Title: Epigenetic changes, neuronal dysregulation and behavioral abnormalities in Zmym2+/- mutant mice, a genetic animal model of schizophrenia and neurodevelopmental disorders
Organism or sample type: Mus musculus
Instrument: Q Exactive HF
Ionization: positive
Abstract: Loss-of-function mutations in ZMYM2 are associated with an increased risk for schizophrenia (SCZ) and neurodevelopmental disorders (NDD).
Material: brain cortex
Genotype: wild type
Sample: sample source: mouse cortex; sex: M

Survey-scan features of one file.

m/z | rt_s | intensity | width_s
384.311 | 122 | 4.5e5 | 3
319.299 | 122 | 2.8e5 | 3
370.331 | 122 | 1.1e6 | 2
324.290 | 122 | 9.3e5 | 2
233.175 | 122 | 4.3e5 | 2
372.289 | 122 | 4.2e5 | 2
469.401 | 122 | 3.3e5 | 2
256.227 | 122 | 2.3e6 | 2
326.305 | 122 | 1.7e6 | 3
272.222 | 122 | 1.3e6 | 3
453.369 | 122 | 1.1e6 | 2
350.305 | 122 | 1.1e6 | 3
184.170 | 122 | 7.8e5 | 3
439.389 | 122 | 7.4e5 | 2
372.347 | 122 | 5.0e5 | 2
328.321 | 122 | 4.7e5 | 2
455.384 | 122 | 4.1e5 | 2
228.203 | 122 | 4.1e5 | 2
296.258 | 122 | 3.8e5 | 2
253.180 | 122 | 3.7e5 | 2
386.326 | 122 | 3.5e5 | 3
228.191 | 122 | 3.5e5 | 2
302.269 | 122 | 2.8e5 | 3
437.374 | 123 | 2.9e6 | 2
380.337 | 123 | 2.0e6 | 2
193.159 | 123 | 1.8e6 | 3
483.416 | 123 | 1.6e6 | 2
212.165 | 123 | 1.6e6 | 3
285.242 | 123 | 1.5e6 | 3
748.593 | 123 | 1.4e6 | 2
240.196 | 123 | 1.3e6 | 3
288.253 | 123 | 1.0e6 | 3
300.290 | 123 | 9.3e5 | 2
747.581 | 123 | 7.0e5 | 3
279.093 | 123 | 7.0e5 | 2
243.207 | 123 | 5.7e5 | 3
298.274 | 123 | 5.6e5 | 3
186.149 | 123 | 5.4e5 | 3
258.243 | 123 | 5.3e5 | 2
363.310 | 123 | 4.9e5 | 2
551.504 | 123 | 3.2e5 | 3
710.593 | 123 | 3.1e5 | 2
197.154 | 123 | 2.8e5 | 3
385.274 | 123 | 2.6e6 | 3
728.603 | 123 | 2.1e6 | 2
424.363 | 123 | 2.0e6 | 2
438.378 | 123 | 1.8e6 | 2
230.175 | 123 | 1.4e6 | 3
273.254 | 123 | 1.3e6 | 2
394.352 | 123 | 1.2e6 | 3
468.389 | 123 | 1.2e6 | 2
720.562 | 123 | 1.1e6 | 2
792.671 | 123 | 8.4e5 | 2
782.650 | 123 | 7.7e5 | 2
289.248 | 123 | 7.0e5 | 2
726.588 | 123 | 6.7e5 | 2
423.358 | 123 | 6.1e5 | 3
258.206 | 123 | 5.1e5 | 3
798.645 | 123 | 5.1e5 | 2
361.274 | 123 | 4.5e5 | 3
163.133 | 123 | 4.4e5 | 3
409.342 | 123 | 4.4e5 | 2
411.394 | 123 | 4.4e5 | 2
408.368 | 123 | 4.1e5 | 2
744.599 | 123 | 3.8e5 | 2
183.078 | 123 | 3.7e5 | 2
648.629 | 123 | 3.4e5 | 2
471.379 | 123 | 3.3e5 | 2
452.394 | 123 | 3.3e5 | 2
780.634 | 123 | 3.1e5 | 2
742.583 | 123 | 3.0e5 | 1
784.667 | 123 | 3.0e5 | 2
482.405 | 123 | 7.2e5 | 2
717.061 | 123 | 4.4e5 | 5
216.196 | 123 | 4.0e5 | 3
526.432 | 123 | 3.0e5 | 2
198.053 | 123 | 2.9e5 | 2
709.072 | 123 | 4.2e5 | 5
499.057 | 123 | 3.3e5 | 5
207.159 | 124 | 1.1e6 | 8
195.088 | 124 | 4.4e5 | 5
181.026 | 124 | 3.6e5 | 3
145.170 | 124 | 1.4e6 | 5
100.112 | 124 | 7.7e5 | 5
158.027 | 124 | 5.5e5 | 6
140.107 | 124 | 4.7e5 | 20
347.221 | 124 | 4.2e5 | 3
141.000 | 124 | 2.9e5 | 6
216.086 | 124 | 5.1e5 | 6
87.044 | 124 | 3.0e5 | 9
366.066 | 124 | 1.0e6 | 3
132.077 | 124 | 4.0e5 | 6
713.067 | 125 | 1.1e6 | 5
210.061 | 125 | 5.8e5 | 5
192.050 | 125 | 5.7e5 | 3
370.355 | 125 | 3.8e5 | 4
384.077 | 125 | 3.5e5 | 4
179.041 | 125 | 3.1e5 | 5
444.057 | 125 | 4.4e5 | 5
177.040 | 125 | 8.2e5 | 5
711.069 | 125 | 8.1e5 | 5
338.050 | 125 | 7.4e5 | 5
340.047 | 125 | 6.1e5 | 5
368.082 | 125 | 5.4e5 | 5
446.054 | 125 | 4.8e5 | 5
272.150 | 125 | 4.5e5 | 10
383.093 | 125 | 3.4e5 | 3
448.051 | 125 | 3.3e5 | 5
148.061 | 125 | 2.9e5 | 6
715.064 | 125 | 8.0e5 | 5
336.053 | 125 | 4.0e5 | 5
177.044 | 126 | 3.0e5 | 5
250.988 | 128 | 4.3e5 | 12
166.098 | 128 | 1.6e6 | 13
125.071 | 129 | 1.3e6 | 19
172.133 | 133 | 1.6e6 | 3
114.066 | 133 | 9.4e5 | 24
172.133 | 135 | 1.3e6 | 3
546.525 | 135 | 8.9e5 | 7
485.290 | 135 | 6.6e5 | 7
369.351 | 135 | 6.4e5 | 10
548.541 | 135 | 3.1e5 | 6
502.317 | 135 | 1.2e6 | 7
566.551 | 135 | 7.4e5 | 7
198.185 | 137 | 2.8e6 | 7
123.092 | 137 | 6.4e5 | 14
211.169 | 137 | 2.9e5 | 4
172.133 | 140 | 8.6e5 | 9
100.076 | 141 | 2.5e6 | 2
123.092 | 141 | 6.2e5 | 6
125.091 | 141 | 7.2e5 | 12
100.076 | 142 | 2.5e6 | 1
100.076 | 143 | 2.6e6 | 3
196.170 | 143 | 1.3e6 | 2
114.067 | 143 | 9.2e5 | 4
196.170 | 144 | 1.3e6 | 2
123.092 | 144 | 6.0e5 | 6
100.076 | 145 | 2.4e6 | 1
125.091 | 145 | 8.0e5 | 5
158.154 | 146 | 3.2e5 | 5
195.088 | 147 | 7.7e5 | 5
196.170 | 147 | 1.3e6 | 3
394.353 | 147 | 3.7e5 | 2
211.170 | 147 | 2.8e6 | 1
256.227 | 147 | 2.2e6 | 2
336.326 | 147 | 1.3e6 | 2
380.337 | 147 | 8.8e5 | 2
250.178 | 147 | 5.7e5 | 2
184.170 | 147 | 4.5e5 | 2
193.159 | 148 | 2.9e6 | 2
273.254 | 148 | 2.6e6 | 3
175.148 | 148 | 1.7e6 | 2
240.196 | 148 | 1.6e6 | 2
272.222 | 148 | 1.4e6 | 2
326.305 | 148 | 1.3e6 | 2
300.290 | 148 | 1.2e6 | 2
95.086 | 148 | 1.1e6 | 1
254.211 | 148 | 1.0e6 | 2
242.212 | 148 | 1.0e6 | 2
483.416 | 148 | 9.8e5 | 2
537.536 | 148 | 6.2e5 | 2
74.097 | 148 | 6.1e5 | 12
324.290 | 148 | 5.6e5 | 2
208.170 | 148 | 5.2e5 | 3
352.321 | 148 | 4.9e5 | 2
439.389 | 148 | 4.7e5 | 2
372.347 | 148 | 4.6e5 | 2
328.321 | 148 | 4.1e5 | 2
350.305 | 148 | 4.1e5 | 2
370.331 | 148 | 4.0e5 | 2
298.274 | 148 | 3.4e5 | 2
179.143 | 148 | 3.3e5 | 2
81.070 | 148 | 3.0e5 | 2
315.134 | 148 | 2.8e5 | 2
197.154 | 148 | 4.1e5 | 2
259.238 | 148 | 3.1e5 | 3
232.191 | 148 | 2.9e6 | 1
100.076 | 148 | 2.7e6 | 3
207.159 | 148 | 2.3e6 | 2
211.169 | 148 | 2.2e6 | 1
258.243 | 148 | 6.6e5 | 2
453.369 | 148 | 5.6e5 | 2
258.206 | 148 | 4.5e5 | 2
411.394 | 148 | 3.8e5 | 2
180.175 | 148 | 3.7e5 | 2
87.044 | 148 | 2.8e5 | 11
200.165 | 148 | 2.3e6 | 3
289.248 | 148 | 1.2e6 | 3
266.173 | 148 | 8.6e5 | 3
438.379 | 148 | 7.6e5 | 5
227.164 | 148 | 3.1e5 | 3
74.096 | 149 | 6.7e5 | 2
224.186 | 149 | 4.2e5 | 3
172.133 | 149 | 8.6e5 | 1
243.207 | 149 | 8.3e5 | 4
218.154 | 149 | 4.6e5 | 2
230.175 | 149 | 2.9e6 | 3
166.098 | 149 | 1.0e6 | 31
125.071 | 149 | 1.0e6 | 3
279.093 | 149 | 8.2e5 | 3
424.363 | 150 | 1.0e6 | 7
125.071 | 151 | 1.1e6 | 7
186.149 | 151 | 5.6e5 | 7
172.133 | 152 | 2.9e6 | 2
198.149 | 152 | 1.7e6 | 3
100.076 | 153 | 2.4e6 | 4
216.160 | 153 | 1.3e6 | 3
178.108 | 153 | 6.6e5 | 6
102.055 | 153 | 4.6e5 | 6
196.170 | 153 | 1.3e6 | 2
226.180 | 154 | 1.3e6 | 5
144.982 | 154 | 4.4e5 | 32
198.185 | 155 | 2.2e6 | 3
368.082 | 155 | 4.9e5 | 10
282.082 | 156 | 5.7e5 | 6
223.989 | 156 | 5.4e5 | 33
192.050 | 156 | 3.8e5 | 8
155.107 | 156 | 1.1e6 | 8
109.101 | 156 | 8.5e5 | 4
217.191 | 157 | 3.4e5 | 9
114.067 | 158 | 9.0e5 | 7
184.133 | 158 | 3.3e5 | 8
125.071 | 158 | 9.2e5 | 3
196.170 | 158 | 1.3e6 | 9
109.101 | 159 | 6.2e5 | 5
100.076 | 160 | 2.2e6 | 5
244.191 | 160 | 8.5e5 | 7
125.071 | 160 | 8.9e5 | 3
288.253 | 162 | 1.3e6 | 7
114.067 | 162 | 8.3e5 | 6
100.076 | 164 | 2.1e6 | 2
216.196 | 164 | 1.5e6 | 5
158.118 | 164 | 4.0e5 | 12
198.185 | 164 | 2.2e6 | 9
170.118 | 164 | 2.1e6 | 6
188.128 | 164 | 9.9e5 | 11
198.185 | 165 | 2.2e6 | 2
170.118 | 166 | 2.1e6 | 1
100.076 | 166 | 2.3e6 | 1
196.170 | 166 | 1.3e6 | 2
170.118 | 167 | 2.1e6 | 3
251.185 | 167 | 1.1e6 | 15
158.027 | 167 | 2.9e5 | 28
125.071 | 167 | 9.8e5 | 5
196.170 | 168 | 1.4e6 | 2
114.067 | 169 | 8.6e5 | 5
100.076 | 169 | 2.3e6 | 4
170.118 | 169 | 1.5e6 | 3
196.170 | 169 | 1.2e6 | 1
482.405 | 169 | 3.2e5 | 14
113.035 | 170 | 8.5e5 | 10
125.071 | 172 | 9.5e5 | 1
114.067 | 173 | 8.1e5 | 5
158.027 | 173 | 3.3e5 | 23
196.170 | 174 | 1.4e6 | 5
468.390 | 174 | 6.0e5 | 15
193.144 | 174 | 9.8e5 | 9
125.071 | 174 | 9.7e5 | 4
179.128 | 174 | 3.3e5 | 9
198.185 | 174 | 2.2e6 | 5
237.170 | 176 | 6.4e5 | 14
198.186 | 177 | 2.2e6 | 2
196.170 | 177 | 1.4e6 | 2
125.071 | 177 | 9.4e5 | 1
193.144 | 177 | 8.9e5 | 2
237.170 | 177 | 8.5e5 | 1
114.067 | 177 | 8.3e5 | 1
179.128 | 177 | 3.2e5 | 2
100.076 | 178 | 2.5e6 | 7
198.185 | 178 | 2.2e6 | 1
193.144 | 178 | 8.7e5 | 5
114.067 | 178 | 8.1e5 | 2
237.170 | 178 | 9.7e5 | 1
125.071 | 179 | 9.7e5 | 2
237.170 | 181 | 1.2e6 | 2
114.066 | 181 | 7.5e5 | 2
248.186 | 181 | 4.1e5 | 14
198.185 | 182 | 2.3e6 | 5
237.170 | 182 | 1.5e6 | 2
196.170 | 182 | 1.3e6 | 5
114.066 | 182 | 7.5e5 | 2
212.165 | 183 | 3.8e5 | 17
237.170 | 184 | 1.6e6 | 2
437.374 | 184 | 2.4e6 | 12
198.185 | 184 | 2.3e6 | 3
196.170 | 184 | 1.4e6 | 3
221.121 | 185 | 2.6e6 | 4
100.076 | 185 | 2.5e6 | 5
123.092 | 185 | 6.2e5 | 7
114.067 | 185 | 7.3e5 | 4
125.071 | 186 | 1.0e6 | 11
438.377 | 186 | 7.0e5 | 12
782.650 | 186 | 3.3e5 | 12
74.097 | 186 | 3.4e5 | 3
237.170 | 187 | 1.6e6 | 2
100.076 | 187 | 2.6e6 | 1
126.092 | 188 | 3.4e5 | 4
100.076 | 189 | 2.6e6 | 4
114.066 | 189 | 8.1e5 | 4
423.358 | 189 | 5.8e5 | 13
196.155 | 189 | 3.1e5 | 5
86.060 | 189 | 2.9e5 | 2
179.128 | 190 | 1.4e6 | 5
196.170 | 190 | 1.3e6 | 1
166.098 | 190 | 8.3e5 | 11
113.035 | 190 | 2.1e6 | 4
113.035 | 191 | 3.0e6 | 2
237.170 | 191 | 1.5e6 | 4
126.092 | 192 | 3.5e5 | 2
245.077 | 192 | 8.9e5 | 4
74.097 | 192 | 3.5e5 | 4
103.075 | 193 | 3.7e5 | 20
100.076 | 193 | 2.7e6 | 8
198.186 | 193 | 2.3e6 | 4
196.170 | 193 | 1.4e6 | 4
728.604 | 193 | 9.2e5 | 11
299.233 | 193 | 8.4e5 | 14
409.342 | 193 | 4.0e5 | 14
202.108 | 193 | 3.7e5 | 9
179.128 | 194 | 1.9e6 | 7
74.097 | 194 | 3.5e5 | 1
196.170 | 194 | 1.5e6 | 3
196.155 | 194 | 4.4e5 | 7
198.185 | 195 | 2.4e6 | 2
125.071 | 197 | 1.0e6 | 7
123.092 | 197 | 6.3e5 | 7
114.067 | 197 | 8.2e5 | 2
245.077 | 198 | 1.3e6 | 8
123.092 | 198 | 5.7e5 | 2
74.097 | 199 | 3.4e5 | 41
196.155 | 199 | 3.8e5 | 7
100.076 | 200 | 2.6e6 | 2
125.071 | 201 | 1.0e6 | 3
123.092 | 201 | 6.0e5 | 3
223.154 | 202 | 1.8e6 | 5
196.170 | 203 | 1.3e6 | 17
100.076 | 203 | 2.6e6 | 1
130.086 | 203 | 2.8e5 | 15
198.185 | 204 | 2.3e6 | 17
100.076 | 204 | 2.6e6 | 6
497.132 | 204 | 3.2e5 | 9
125.071 | 204 | 1.0e6 | 3
123.092 | 205 | 6.0e5 | 3
318.135 | 206 | 5.1e5 | 11
123.092 | 206 | 6.1e5 | 3
125.091 | 206 | 5.8e5 | 13
512.416 | 212 | 3.6e5 | 19
266.104 | 212 | 7.0e5 | 8
246.114 | 212 | 3.1e5 | 11
125.071 | 213 | 1.1e6 | 13
100.076 | 214 | 2.7e6 | 1
123.092 | 214 | 6.3e5 | 9
196.170 | 215 | 1.3e6 | 3
198.186 | 215 | 2.2e6 | 3
208.064 | 215 | 3.6e5 | 12
192.069 | 215 | 5.3e5 | 12
250.988 | 215 | 4.9e5 | 24
100.076 | 216 | 2.5e6 | 4
224.157 | 216 | 5.4e5 | 19
165.112 | 217 | 1.8e6 | 4
147.102 | 218 | 3.4e5 | 4
165.112 | 218 | 2.0e6 | 1
165.112 | 219 | 2.1e6 | 1
114.092 | 219 | 6.7e5 | 3
209.139 | 219 | 5.7e5 | 8
89.060 | 219 | 4.4e5 | 18
338.342 | 219 | 3.6e5 | 2
147.102 | 220 | 3.4e5 | 11
196.170 | 222 | 1.1e6 | 3
198.186 | 222 | 2.0e6 | 3
165.112 | 222 | 2.2e6 | 3
257.222 | 222 | 1.6e6 | 14
114.092 | 222 | 8.9e5 | 3
153.041 | 222 | 5.8e5 | 2
182.139 | 223 | 6.6e5 | 17
123.092 | 223 | 6.2e5 | 9
100.076 | 223 | 2.5e6 | 10
125.071 | 223 | 1.1e6 | 9
196.170 | 223 | 1.2e6 | 1
113.035 | 224 | 1.3e6 | 11
153.041 | 225 | 2.6e6 | 2
196.170 | 225 | 1.2e6 | 8
100.076 | 227 | 2.3e6 | 2
159.051 | 228 | 1.1e6 | 15
116.046 | 228 | 3.1e5 | 14
198.185 | 228 | 2.0e6 | 4
336.144 | 230 | 4.1e5 | 11
115.051 | 230 | 4.6e5 | 15
123.056 | 230 | 2.3e6 | 1
247.092 | 230 | 6.2e5 | 15
210.115 | 230 | 7.9e5 | 5
193.088 | 230 | 4.4e5 | 5
335.147 | 230 | 3.5e5 | 11
124.059 | 231 | 7.4e5 | 1
338.050 | 231 | 5.1e5 | 14
196.170 | 232 | 1.1e6 | 1
193.088 | 232 | 5.8e5 | 1
100.076 | 233 | 2.5e6 | 4
210.114 | 233 | 1.3e6 | 1
100.076 | 233 | 2.1e6 | 3
